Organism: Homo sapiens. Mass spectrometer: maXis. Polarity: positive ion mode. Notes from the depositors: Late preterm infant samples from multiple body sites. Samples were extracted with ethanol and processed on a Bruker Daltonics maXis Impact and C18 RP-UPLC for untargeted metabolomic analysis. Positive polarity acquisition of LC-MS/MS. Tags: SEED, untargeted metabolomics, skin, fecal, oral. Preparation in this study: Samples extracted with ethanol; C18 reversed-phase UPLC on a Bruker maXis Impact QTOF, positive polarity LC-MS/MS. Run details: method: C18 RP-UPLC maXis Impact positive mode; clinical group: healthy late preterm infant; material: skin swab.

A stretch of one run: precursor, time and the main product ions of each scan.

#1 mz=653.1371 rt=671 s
mz_values = [108.088, 115.077, 117.090, 137.108, 157.123, 166.129, 175.135, 233.177, 337.107, 338.108, 389.250, 447.294, 505.338, 563.377]
intensity_values = [28.7, 12.8, 23.4, 14.7, 14.1, 16.4, 16.4, 16.5, 100.0, 14.7, 14.7, 25.7, 13.7, 13.3]

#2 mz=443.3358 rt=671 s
mz_values = [389.174, 399.240, 441.315, 443.339]
intensity_values = [8.0, 6.0, 8.8, 100.0]

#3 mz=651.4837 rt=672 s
mz_values = [99.082, 108.086, 117.093, 137.108, 157.123, 175.135, 233.174, 337.108, 338.112, 389.255, 447.302, 505.332, 563.380, 621.417]
intensity_values = [9.6, 28.1, 11.7, 10.8, 17.0, 15.1, 9.3, 100.0, 21.7, 13.3, 11.5, 8.8, 10.9, 7.6]

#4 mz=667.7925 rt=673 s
mz_values = [117.091, 313.202, 389.253, 409.271, 438.291, 438.793, 447.297, 467.313, 496.337, 505.338, 525.353, 563.381, 621.421, 667.792]
intensity_values = [2.6, 2.4, 2.6, 4.4, 5.4, 3.3, 4.0, 4.4, 5.1, 3.9, 2.9, 2.7, 4.5, 100.0]

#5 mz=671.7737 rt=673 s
mz_values = [174.075, 249.071, 286.884, 309.104, 505.338, 539.286, 621.421, 667.788, 668.125, 668.358, 668.458, 668.794, 669.130, 669.449]
intensity_values = [3.9, 5.6, 3.8, 4.1, 4.0, 4.3, 4.4, 11.0, 100.0, 4.8, 76.5, 36.1, 7.8, 4.9]

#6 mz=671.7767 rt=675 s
mz_values = [117.094, 174.073, 286.886, 389.251, 505.341, 621.427, 667.786, 668.127, 668.460, 668.794, 669.131, 669.330, 669.429, 669.463]
intensity_values = [5.1, 5.9, 6.7, 4.0, 4.8, 5.7, 18.5, 100.0, 85.5, 37.7, 8.4, 3.8, 5.4, 7.3]

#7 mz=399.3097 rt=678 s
mz_values = [117.961, 352.681, 353.680, 399.309]
intensity_values = [4.9, 13.1, 7.7, 100.0]

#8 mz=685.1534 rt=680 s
mz_values = [117.092, 175.135, 186.122, 337.105, 380.753, 389.256, 409.262, 438.275, 447.299, 467.811, 496.328, 505.340, 563.379, 679.463]
intensity_values = [42.1, 40.2, 54.0, 42.5, 56.3, 83.9, 43.7, 46.0, 100.0, 50.6, 65.1, 52.5, 81.6, 53.3]

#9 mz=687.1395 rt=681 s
mz_values = [157.123, 380.250, 389.254, 409.272, 438.287, 438.794, 447.295, 467.312, 467.812, 496.328, 554.378, 583.399, 679.467, 687.136]
intensity_values = [3.6, 6.5, 5.5, 5.6, 4.0, 4.0, 7.6, 5.1, 6.5, 4.6, 3.6, 4.3, 7.6, 100.0]

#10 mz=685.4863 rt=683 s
mz_values = [117.092, 233.173, 380.245, 409.272, 438.288, 447.297, 467.311, 496.334, 496.828, 505.343, 525.352, 563.376, 621.430, 679.467]
intensity_values = [54.2, 47.1, 46.3, 67.9, 100.0, 85.5, 81.2, 56.4, 46.0, 82.6, 56.9, 60.7, 70.0, 76.9]

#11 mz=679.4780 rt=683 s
mz_values = [175.135, 337.107, 338.113, 365.138, 366.140, 380.251, 389.249, 409.267, 438.289, 447.292, 467.308, 496.335, 563.377, 677.415]
intensity_values = [9.8, 33.1, 11.9, 100.0, 26.9, 11.7, 11.5, 17.1, 18.4, 13.6, 15.7, 13.4, 13.2, 11.0]

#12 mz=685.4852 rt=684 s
mz_values = [117.093, 380.247, 389.254, 409.270, 438.293, 447.300, 467.310, 467.817, 496.338, 505.338, 525.353, 563.380, 621.421, 679.463]
intensity_values = [40.4, 80.7, 62.6, 40.9, 87.5, 71.4, 72.2, 66.2, 53.1, 44.9, 56.6, 64.4, 52.3, 100.0]

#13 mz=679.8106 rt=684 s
mz_values = [117.094, 175.133, 186.127, 337.106, 365.138, 366.142, 389.256, 409.266, 438.291, 438.795, 447.298, 467.311, 505.336, 563.381]
intensity_values = [9.5, 10.4, 13.4, 34.9, 100.0, 21.9, 13.7, 18.5, 11.5, 11.8, 18.3, 17.1, 12.9, 13.0]

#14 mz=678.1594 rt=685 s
mz_values = [117.092, 175.136, 337.107, 365.137, 366.143, 389.253, 409.264, 438.289, 447.295, 467.309, 496.333, 505.339, 525.354, 563.381]
intensity_values = [16.2, 10.2, 52.0, 100.0, 26.1, 14.9, 16.4, 15.5, 19.8, 20.4, 10.5, 16.2, 11.3, 12.4]

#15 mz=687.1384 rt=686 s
mz_values = [380.247, 389.251, 409.271, 438.289, 447.291, 467.307, 496.329, 505.335, 525.352, 554.371, 563.380, 621.422, 679.469, 687.139]
intensity_values = [3.6, 3.2, 4.7, 5.8, 5.4, 6.6, 4.9, 4.0, 3.3, 3.0, 4.5, 4.0, 5.3, 100.0]

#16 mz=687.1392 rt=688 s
mz_values = [117.094, 380.249, 389.252, 409.268, 438.292, 438.792, 447.295, 467.311, 505.334, 525.352, 563.379, 621.420, 679.461, 687.139]
intensity_values = [4.0, 3.5, 3.4, 5.5, 6.2, 3.4, 4.8, 5.4, 3.7, 3.6, 3.4, 5.7, 4.4, 100.0]

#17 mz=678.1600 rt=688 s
mz_values = [337.106, 338.111, 351.225, 365.138, 380.249, 389.252, 409.273, 438.287, 447.298, 467.314, 467.808, 496.331, 505.334, 525.350]
intensity_values = [50.4, 15.3, 15.1, 100.0, 16.7, 16.7, 20.3, 26.0, 22.9, 21.5, 14.0, 23.4, 14.0, 17.3]

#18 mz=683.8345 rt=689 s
mz_values = [117.092, 351.225, 380.244, 389.253, 409.269, 438.288, 438.792, 447.291, 467.310, 467.815, 496.329, 563.381, 621.425, 679.458]
intensity_values = [36.8, 38.9, 42.4, 50.9, 100.0, 98.0, 46.7, 60.3, 72.6, 39.9, 56.1, 65.4, 47.7, 50.2]

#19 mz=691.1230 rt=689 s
mz_values = [117.094, 174.074, 203.093, 249.062, 307.093, 447.300, 621.420, 679.467, 686.806, 687.135, 687.474, 687.806, 688.141, 688.474]
intensity_values = [3.0, 5.6, 3.6, 4.2, 3.7, 3.0, 4.9, 4.4, 3.7, 12.4, 100.0, 72.2, 39.9, 13.8]

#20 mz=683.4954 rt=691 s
mz_values = [175.135, 380.246, 389.251, 409.271, 409.773, 438.291, 447.297, 467.310, 468.316, 496.331, 496.836, 505.337, 621.420, 679.461]
intensity_values = [52.1, 73.2, 62.1, 72.1, 61.2, 100.0, 87.1, 98.0, 53.7, 51.9, 56.4, 54.7, 61.6, 92.5]

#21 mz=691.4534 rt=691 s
mz_values = [203.093, 232.115, 347.132, 423.193, 447.301, 539.278, 563.384, 597.327, 621.418, 687.137, 687.468, 687.807, 688.139, 688.472]
intensity_values = [4.6, 5.4, 4.6, 4.5, 4.8, 5.2, 4.7, 4.6, 7.1, 5.1, 18.9, 100.0, 46.4, 13.4]

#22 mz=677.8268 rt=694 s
mz_values = [175.134, 331.216, 337.107, 338.110, 351.227, 365.139, 366.141, 409.266, 438.289, 447.299, 467.312, 467.812, 505.341, 563.376]
intensity_values = [10.8, 9.5, 50.6, 12.0, 9.9, 100.0, 23.7, 19.5, 15.6, 15.6, 21.1, 9.9, 10.5, 10.4]

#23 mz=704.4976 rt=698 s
mz_values = [175.131, 365.137, 366.141, 380.239, 380.753, 409.270, 438.289, 447.300, 467.312, 505.340, 506.341, 621.416, 679.466, 680.466]
intensity_values = [9.7, 100.0, 23.0, 8.0, 6.6, 16.1, 12.4, 11.8, 11.3, 10.1, 9.5, 8.5, 7.2, 9.7]

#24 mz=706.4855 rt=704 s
mz_values = [186.124, 365.138, 366.145, 389.254, 409.271, 438.289, 438.794, 447.296, 467.310, 467.813, 496.330, 563.380, 621.420, 706.485]
intensity_values = [3.9, 17.5, 4.7, 4.4, 4.7, 4.7, 3.8, 5.3, 6.1, 4.2, 5.7, 4.4, 4.7, 100.0]

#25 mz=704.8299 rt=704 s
mz_values = [117.091, 365.137, 366.140, 389.252, 409.269, 409.768, 438.290, 438.785, 447.297, 467.312, 505.338, 525.354, 563.377, 679.461]
intensity_values = [22.2, 100.0, 23.3, 32.6, 40.0, 21.9, 55.2, 30.8, 37.8, 35.6, 41.2, 28.4, 29.5, 45.4]

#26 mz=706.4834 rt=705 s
mz_values = [365.137, 366.140, 380.246, 389.253, 409.268, 409.771, 438.291, 447.297, 467.312, 467.812, 496.333, 505.336, 679.458, 706.485]
intensity_values = [14.4, 4.5, 4.3, 4.6, 6.0, 3.8, 6.1, 5.6, 6.2, 3.7, 5.6, 5.5, 3.6, 100.0]

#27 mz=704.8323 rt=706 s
mz_values = [365.137, 380.247, 409.267, 438.290, 447.295, 467.309, 467.813, 496.328, 505.335, 525.352, 554.369, 563.381, 621.422, 679.458]
intensity_values = [100.0, 26.6, 36.5, 32.7, 45.6, 30.7, 25.9, 33.0, 29.3, 27.1, 23.1, 24.0, 32.5, 24.4]

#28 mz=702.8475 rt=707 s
mz_values = [365.136, 380.248, 389.252, 409.270, 409.772, 438.290, 438.791, 447.295, 467.307, 496.328, 496.832, 554.373, 621.421, 679.461]
intensity_values = [93.1, 66.8, 60.7, 75.0, 59.5, 100.0, 54.3, 84.1, 79.0, 72.4, 51.9, 60.7, 67.3, 69.5]

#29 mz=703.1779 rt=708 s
mz_values = [117.093, 365.137, 389.253, 409.268, 438.290, 438.790, 447.294, 467.313, 496.332, 505.336, 554.374, 563.381, 621.425, 679.456]
intensity_values = [57.2, 100.0, 66.9, 68.0, 61.5, 43.1, 77.4, 56.6, 68.4, 67.6, 46.6, 48.9, 56.5, 53.0]

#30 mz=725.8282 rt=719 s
mz_values = [342.226, 389.253, 409.263, 438.303, 447.293, 496.329, 525.347, 554.875, 679.468, 725.830]
intensity_values = [7.5, 7.7, 8.4, 6.3, 5.5, 10.5, 7.1, 6.2, 5.6, 100.0]
